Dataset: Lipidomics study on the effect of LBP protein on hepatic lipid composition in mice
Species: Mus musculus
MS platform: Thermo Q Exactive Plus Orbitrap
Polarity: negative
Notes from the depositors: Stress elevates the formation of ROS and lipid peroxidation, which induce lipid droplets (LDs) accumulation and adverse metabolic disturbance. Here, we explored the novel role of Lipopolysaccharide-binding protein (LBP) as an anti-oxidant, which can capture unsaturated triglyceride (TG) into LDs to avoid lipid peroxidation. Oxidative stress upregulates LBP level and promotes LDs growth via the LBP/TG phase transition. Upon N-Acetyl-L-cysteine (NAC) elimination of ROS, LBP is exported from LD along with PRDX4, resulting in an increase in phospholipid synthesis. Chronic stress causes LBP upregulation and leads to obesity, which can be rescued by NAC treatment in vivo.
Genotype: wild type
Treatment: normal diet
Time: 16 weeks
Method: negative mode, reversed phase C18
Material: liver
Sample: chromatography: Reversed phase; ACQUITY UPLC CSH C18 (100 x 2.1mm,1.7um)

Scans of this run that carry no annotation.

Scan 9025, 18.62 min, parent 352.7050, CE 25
# MZ	Height (%)
126.9031	64
146.9370	6
168.0212	2
218.8653	3
352.7049	100

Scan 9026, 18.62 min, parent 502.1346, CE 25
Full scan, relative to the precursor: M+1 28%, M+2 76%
# MZ	Height (%)
80.0312	5
220.8516	25
229.9017	6
405.7939	5
456.1298	100

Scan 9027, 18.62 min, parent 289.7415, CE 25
# MZ	Height (%)
110.9239	1
162.8372	100
177.9108	5
181.8948	1
221.9010	2
289.7412	5

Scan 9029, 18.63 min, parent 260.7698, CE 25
# MZ	Height (%)
125.0956	13
126.9032	100
187.0956	36
222.8400	3
260.7699	76

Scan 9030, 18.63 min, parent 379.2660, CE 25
# MZ	Height (%)
110.9324	23
164.9039	26
174.9539	100
184.8615	85
252.7755	83

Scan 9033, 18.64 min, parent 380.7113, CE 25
# MZ	Height (%)
126.9032	100
156.1103	2
171.1686	2
184.8629	2
229.9128	2
230.8296	2
380.7114	55

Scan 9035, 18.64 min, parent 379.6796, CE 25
# MZ	Height (%)
126.9033	10
213.9370	2
229.1653	4
252.7758	100
311.0014	2
311.1640	2
379.6800	3

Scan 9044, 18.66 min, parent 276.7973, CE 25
# MZ	Height (%)
92.9261	1
126.9032	35
204.9388	1
209.0769	1
276.7973	100

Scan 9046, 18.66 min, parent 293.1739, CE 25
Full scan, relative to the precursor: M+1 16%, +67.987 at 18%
# MZ	Height (%)
92.9258	3
93.0607	3
110.9344	4
112.8606	3
126.9036	10
208.0630	4
220.1451	20
221.1529	77
236.0829	2
236.1035	100
249.1848	4
293.1759	58

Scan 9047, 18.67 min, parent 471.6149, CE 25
# MZ	Height (%)
95.0472	1
97.0639	5
107.1185	1
113.0224	3
125.0944	2
126.9030	5
141.0541	2
144.8863	2
150.0426	1
159.0634	2
177.8297	2
229.7635	2
233.1017	3
255.2307	5
344.6629	3
344.7110	100
344.7607	2

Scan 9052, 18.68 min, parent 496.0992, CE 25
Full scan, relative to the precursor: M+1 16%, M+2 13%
# MZ	Height (%)
104.9883	10
126.9028	20
144.8934	11
158.1269	9
222.8487	24
224.8459	11
256.2157	11
458.1274	98
460.1245	75
496.1003	100

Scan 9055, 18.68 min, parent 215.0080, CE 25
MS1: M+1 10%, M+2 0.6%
# MZ	Height (%)
214.9594	1
214.9690	1
215.0079	100
215.0572	1

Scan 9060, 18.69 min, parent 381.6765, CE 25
# MZ	Height (%)
79.9263	3
119.9450	3
126.9030	21
254.7427	5
254.7730	100
265.1463	6

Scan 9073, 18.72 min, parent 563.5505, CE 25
# MZ	Height (%)
80.0182	70
136.0789	66
143.9641	67
144.8987	76
223.9776	68
338.0505	71
436.7121	100
563.5508	75

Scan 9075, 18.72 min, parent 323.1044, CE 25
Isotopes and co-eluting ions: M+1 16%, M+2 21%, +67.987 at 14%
# MZ	Height (%)
126.9033	4
141.1650	2
144.8936	2
186.8574	3
247.9302	2
265.1462	100
265.1728	2
265.1786	4
305.2121	2
323.1063	12

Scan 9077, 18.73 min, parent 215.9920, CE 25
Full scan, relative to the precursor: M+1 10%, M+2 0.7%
# MZ	Height (%)
125.8714	6
144.0072	2
157.8612	6
215.9917	100

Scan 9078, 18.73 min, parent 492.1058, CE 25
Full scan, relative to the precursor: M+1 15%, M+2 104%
# MZ	Height (%)
177.9329	2
195.1245	2
220.8516	25
454.1344	4
456.1295	100
492.1061	43

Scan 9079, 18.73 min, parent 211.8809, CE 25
# MZ	Height (%)
126.9032	100
167.8833	1
211.8808	22

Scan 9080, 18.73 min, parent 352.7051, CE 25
# MZ	Height (%)
96.9385	2
102.9467	3
126.9032	65
132.9727	2
146.9367	6
168.0440	2
197.2089	2
218.8666	3
267.1414	2
296.3237	2
352.7053	100

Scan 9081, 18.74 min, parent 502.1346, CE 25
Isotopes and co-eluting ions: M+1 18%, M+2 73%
# MZ	Height (%)
104.1160	3
126.9027	4
155.8156	3
220.8510	21
255.7997	3
456.1291	100

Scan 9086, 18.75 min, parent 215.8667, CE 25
# MZ	Height (%)
125.8714	84
144.0073	28
157.8613	100

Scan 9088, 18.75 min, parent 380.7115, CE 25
# MZ	Height (%)
126.9032	100
184.8612	2
265.1418	3
269.1597	2
380.7118	49

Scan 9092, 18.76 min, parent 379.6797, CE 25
# MZ	Height (%)
126.9030	9
145.1204	2
168.0326	2
174.9540	2
252.7757	100
295.0816	2
311.1698	2
379.6775	3

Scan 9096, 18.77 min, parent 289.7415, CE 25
# MZ	Height (%)
88.9253	2
162.8372	100
177.9111	9
215.1243	2
221.9001	2
255.2671	2
289.7412	4

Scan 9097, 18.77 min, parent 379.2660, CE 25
# MZ	Height (%)
126.9027	24
174.9542	100
184.8622	51
252.7759	46

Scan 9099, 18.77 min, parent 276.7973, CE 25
# MZ	Height (%)
92.9262	2
126.9031	37
276.7972	100

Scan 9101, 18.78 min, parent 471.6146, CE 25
# MZ	Height (%)
92.0649	1
97.0644	7
113.0227	2
113.1314	1
126.9034	5
159.0644	4
197.2174	2
205.9903	1
215.0910	3
229.8418	2
233.0998	2
255.2305	7
314.6628	1
344.7109	100
344.7596	3

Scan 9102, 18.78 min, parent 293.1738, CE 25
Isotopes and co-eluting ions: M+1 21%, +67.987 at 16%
# MZ	Height (%)
92.9261	3
126.9036	11
220.1452	19
221.1529	70
236.0822	2
236.1035	100
249.1849	3
276.8806	3
293.1760	61

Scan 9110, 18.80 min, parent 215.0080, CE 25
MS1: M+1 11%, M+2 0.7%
# MZ	Height (%)
214.9584	1
215.0079	100

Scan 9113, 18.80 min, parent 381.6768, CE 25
# MZ	Height (%)
126.9032	28
127.8691	3
168.0277	3
254.7728	100
254.8018	6
265.1487	8
323.1082	4
